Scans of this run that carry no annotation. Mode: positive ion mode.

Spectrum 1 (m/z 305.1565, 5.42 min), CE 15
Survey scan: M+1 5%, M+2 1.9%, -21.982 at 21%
Mass,Intensity
305.1587,100
209.8720,40
209.8771,39
211.8650,26
186.8287,21
190.8784,19
115.9132,16
207.8817,16
215.8636,14
147.0720,14
207.8753,14
209.8852,14
206.8274,14
268.7766,14
130.0946,13
136.9295,13
202.8735,13
215.8692,13
111.9817,12
151.0101,12
201.8636,11
219.8955,11

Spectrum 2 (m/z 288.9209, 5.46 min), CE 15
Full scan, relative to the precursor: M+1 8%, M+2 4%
Mass,Intensity
243.1909,100
212.8679,85
149.0736,71
229.8715,65
229.8793,64
251.0237,54
207.8911,49
170.8891,43
202.8925,42
214.8872,41
157.0437,40
172.8616,38
171.8627,37
150.9189,36
194.1176,33
226.8957,32
256.9169,31
112.9000,30
284.8017,30
130.9074,27
224.9146,26
176.1427,25

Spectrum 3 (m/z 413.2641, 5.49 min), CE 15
Mass,Intensity
413.2675,100
352.8032,82
179.1179,75
355.8033,71
184.8931,62
254.8485,55
206.8681,54
294.8284,54
395.1745,52
207.8356,50
267.8448,50
173.8672,48
259.8077,43
357.7590,43
164.9299,41
269.8833,41
291.7984,41
129.8822,39
257.8557,39
301.0721,39
310.8091,39
357.8343,39

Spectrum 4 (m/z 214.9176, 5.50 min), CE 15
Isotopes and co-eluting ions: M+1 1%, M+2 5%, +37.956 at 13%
Mass,Intensity
149.9043,100
106.9419,80
190.8875,77
169.8736,76
107.8505,73
192.0738,63
196.1180,60
151.9128,57
152.8635,50
118.0733,47

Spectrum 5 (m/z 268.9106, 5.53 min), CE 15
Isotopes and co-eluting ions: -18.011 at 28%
Mass,Intensity
210.8816,100
207.1000,63
169.8669,56
150.9151,55
211.8811,53
132.9060,49
155.8977,46
130.9254,43
181.0666,43
190.8728,41
188.9147,36
141.0235,35
212.8695,33
127.8885,32
122.0724,30
218.8767,30
189.8667,29
213.9343,29
210.8717,28
109.0634,28
212.8795,28
175.9213,27

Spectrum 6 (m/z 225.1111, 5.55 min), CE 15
Mass,Intensity
132.9035,100
149.9063,72
167.9196,18
126.9252,18
130.9066,18
185.9342,17
134.9204,13
140.8954,13
174.9002,13
190.0417,12
136.9090,10
167.9110,10
153.9131,10
192.2061,9
136.9871,8
150.9148,8
190.9376,8
104.9604,7
133.9018,7
156.8929,7
125.9006,7
128.9092,7

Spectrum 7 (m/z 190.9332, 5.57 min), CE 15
Mass,Intensity
132.9055,100
135.0410,97
152.9040,59
133.9075,57
109.9351,48
171.9251,46
110.0714,43
163.1645,43
147.0316,38
119.0323,35
156.1204,34
121.1231,32
173.9367,28
146.0955,26
135.0486,25
133.1177,24
133.1428,24
107.0508,22
151.9516,22
132.9198,21

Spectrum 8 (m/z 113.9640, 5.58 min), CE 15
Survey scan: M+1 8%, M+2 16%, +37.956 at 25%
Mass,Intensity
114.0893,100

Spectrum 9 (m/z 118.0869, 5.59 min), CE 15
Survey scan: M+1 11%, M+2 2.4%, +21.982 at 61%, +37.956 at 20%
Mass,Intensity
118.0871,100

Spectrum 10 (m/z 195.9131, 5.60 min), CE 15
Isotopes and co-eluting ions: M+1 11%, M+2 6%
Mass,Intensity
138.9642,100
136.9704,89
120.9548,77
133.9048,60
141.0130,60
140.9620,43
136.9751,41
121.9498,32
181.0617,31
158.9627,30
109.9627,29
150.9161,26
118.9221,25
140.9192,25
121.9541,25
118.9059,23
179.0425,23
116.9456,22
171.9229,21
108.0526,21
115.9394,19
178.8920,18

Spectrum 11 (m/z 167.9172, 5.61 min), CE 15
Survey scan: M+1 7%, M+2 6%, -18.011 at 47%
Mass,Intensity
104.9648,100
112.9574,71
149.0228,49
102.9649,45
112.9528,30
113.9641,28
133.0133,28
112.9485,25

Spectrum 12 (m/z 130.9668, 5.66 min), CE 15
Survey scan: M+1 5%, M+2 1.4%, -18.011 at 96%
Mass,Intensity
107.6872,100

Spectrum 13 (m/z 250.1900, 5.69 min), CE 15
Mass,Intensity
149.9070,100
132.9045,39
167.9171,35
168.9232,11
150.9134,7
190.9354,7
208.9467,7
185.9236,6
192.9291,5
212.9253,5
134.9851,4
152.9142,4
166.9320,4
177.9626,4
133.9103,4
150.9055,4
191.9579,4
161.0027,3
133.9059,3
121.9892,3
131.9195,3
123.9121,3

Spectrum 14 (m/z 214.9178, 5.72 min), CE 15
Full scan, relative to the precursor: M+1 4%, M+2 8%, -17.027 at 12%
Mass,Intensity
156.8590,100
168.1699,86
133.9127,86
158.9267,68
159.1159,65
140.9996,62
149.0271,59
118.9225,57
140.9133,57
136.9222,51
149.9049,51
138.8890,43
131.9501,43
172.8874,41

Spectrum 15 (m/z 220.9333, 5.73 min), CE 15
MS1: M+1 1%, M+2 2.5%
Mass,Intensity
139.9664,100
151.9167,94
194.9013,84
147.1054,71
133.1710,67
132.9026,65
113.0376,63
175.0570,59
122.9482,49
179.1055,43
150.9106,41
154.0622,37
136.1028,31
105.0183,29
178.9475,29
163.1897,27
182.0717,27

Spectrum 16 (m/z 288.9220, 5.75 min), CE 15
Mass,Intensity
172.8620,100
140.9181,89
192.2396,59
213.8491,59
113.9112,56
244.8739,56
212.8775,52
158.9129,52
102.9305,51
249.0470,51
128.9001,49
166.1327,49
201.8506,45
245.2760,45
247.7947,45
160.9250,44
253.9487,44
173.8655,42
249.8264,42
132.9034,42
157.8714,40
207.9226,40

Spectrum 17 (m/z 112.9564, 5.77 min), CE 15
Mass,Intensity
103.4452,100
105.7028,71
100.9579,68
103.7353,61

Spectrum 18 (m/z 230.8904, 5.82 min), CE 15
Mass,Intensity
132.9043,100
190.9381,33
153.8676,19
173.8923,17
134.9026,14
116.9308,13
150.9966,12
172.9324,11
157.9555,11
116.9095,11
180.9233,11
130.9127,10
152.1725,9
115.9635,9
136.0611,9
144.9010,9
149.9073,9
173.9029,9
191.0988,9
216.8370,9
190.9327,8
153.9624,8

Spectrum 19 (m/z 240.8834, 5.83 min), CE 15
Mass,Intensity
156.8915,100
115.0545,71
134.9160,71
129.8771,63
173.0085,58
190.9326,56
159.9308,48
178.9265,48
196.0499,46
203.8670,46
141.9063,44
149.9082,40
154.9814,40
174.8634,37
133.9125,33
171.8993,33
181.2131,33
185.9286,33
155.8629,31
136.9012,29
144.8710,29

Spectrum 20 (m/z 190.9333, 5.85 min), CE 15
Mass,Intensity
107.0475,100
132.9035,52
135.0445,43
150.9175,36
106.9785,26
176.0822,23
168.9235,22
157.9829,17
132.9078,17
120.0501,16
110.0266,14
122.9676,11
174.0895,10
138.8233,10
150.8556,9

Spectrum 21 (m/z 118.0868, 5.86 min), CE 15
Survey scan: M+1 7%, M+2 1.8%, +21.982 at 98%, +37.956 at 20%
Mass,Intensity
108.6760,100

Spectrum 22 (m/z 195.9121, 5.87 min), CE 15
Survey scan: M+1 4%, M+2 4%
Mass,Intensity
120.9524,100
138.9645,98
151.0410,42
138.9522,38
154.9794,37
183.0886,30
156.8888,30
115.0530,27
165.0650,27
138.0671,26
130.0690,25
153.0456,19
156.9782,18
150.9150,17
138.0624,16
111.9831,15
156.9595,15
168.2028,15

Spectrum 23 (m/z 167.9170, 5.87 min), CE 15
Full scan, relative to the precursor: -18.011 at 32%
Mass,Intensity
116.0630,100
139.1220,100
155.0817,91
122.9742,83
151.8932,65
153.0482,65
127.0544,61

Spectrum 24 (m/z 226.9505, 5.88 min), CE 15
Mass,Intensity
149.9075,100
132.9044,97
190.9321,56
213.1198,45
172.9174,23
191.9303,18
163.8547,17
122.9505,16
150.9169,16
130.9253,15
124.9141,15
167.9137,14
128.0924,14
150.1929,11
133.9008,11
145.9417,11
221.8427,10
179.8795,10
167.9216,9
164.9282,9
148.9398,8

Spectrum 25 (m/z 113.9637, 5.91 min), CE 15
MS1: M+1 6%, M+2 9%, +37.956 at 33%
Mass,Intensity
104.3847,100

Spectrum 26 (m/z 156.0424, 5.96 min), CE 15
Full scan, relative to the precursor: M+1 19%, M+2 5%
Mass,Intensity
113.9656,100
117.9604,73
137.9753,68

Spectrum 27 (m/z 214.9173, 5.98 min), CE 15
Mass,Intensity
102.0764,100
154.1415,71
159.0741,61
155.0576,55
189.0742,55
118.9228,34
133.0921,34
134.9418,34
145.0462,34
180.9584,34
149.8573,32
143.8577,30
210.8798,28
112.0515,27
147.9967,27
155.9495,27
136.8923,25

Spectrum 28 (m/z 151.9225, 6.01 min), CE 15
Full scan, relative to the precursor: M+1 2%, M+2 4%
Mass,Intensity
113.9658,100
114.0867,22
114.9686,17

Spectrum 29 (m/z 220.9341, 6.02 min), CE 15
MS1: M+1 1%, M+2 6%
Mass,Intensity
122.9510,100
150.9156,79
133.9125,66
165.0698,64
144.0840,55
130.9079,48
203.9364,43
116.9328,41
118.9649,39
153.9082,35
134.9403,34
206.8459,34
137.1111,34
168.8600,32
178.0787,29
181.0675,29
104.0522,25

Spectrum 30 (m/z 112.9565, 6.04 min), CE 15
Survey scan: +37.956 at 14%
Mass,Intensity
103.4342,100
108.8721,14

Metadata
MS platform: Waters SYNAPT G2-S
